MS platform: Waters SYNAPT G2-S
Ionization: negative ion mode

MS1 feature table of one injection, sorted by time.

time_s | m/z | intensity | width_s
726 | 406.850 | 3.5e2 | 31
726 | 848.748 | 2.9e2 | 76
726 | 136.862 | 2.9e2 | 61
726 | 832.778 | 2.6e2 | 68
726 | 448.817 | 2.2e2 | 33
726 | 346.955 | 1.8e2 | 36
730 | 389.156 | 6.4e2 | 35
730 | 271.062 | 4.7e2 | 153
730 | 722.774 | 3.8e2 | 28
730 | 658.722 | 2.7e2 | 64
734 | 847.707 | 2.8e2 | 56
734 | 791.752 | 2.4e2 | 64
734 | 349.009 | 2.3e2 | 64
734 | 789.769 | 1.5e2 | 35
738 | 121.029 | 4.3e2 | 101
738 | 820.705 | 3.8e2 | 20
738 | 644.748 | 3.6e2 | 31
738 | 637.808 | 2.8e2 | 44
738 | 596.826 | 2.3e2 | 35
738 | 195.063 | 2.0e2 | 144
738 | 212.000 | 1.7e2 | 76
743 | 712.736 | 4.5e2 | 53
743 | 333.921 | 3.6e2 | 107
743 | 172.941 | 2.3e2 | 60
743 | 637.820 | 1.9e2 | 124
746 | 490.806 | 3.9e2 | 124
746 | 512.912 | 3.9e2 | 15
746 | 342.868 | 2.2e2 | 56
750 | 280.905 | 8.3e2 | 132
750 | 254.903 | 5.7e2 | 121
750 | 393.226 | 4.2e2 | 20
750 | 752.716 | 4.0e2 | 68
750 | 816.758 | 2.7e2 | 36
750 | 757.809 | 2.5e2 | 31
754 | 138.019 | 4.5e2 | 97
754 | 239.065 | 3.3e2 | 185
754 | 256.901 | 2.6e2 | 109
754 | 358.843 | 2.0e2 | 23
754 | 766.747 | 1.7e2 | 49
754 | 150.055 | 1.6e2 | 112
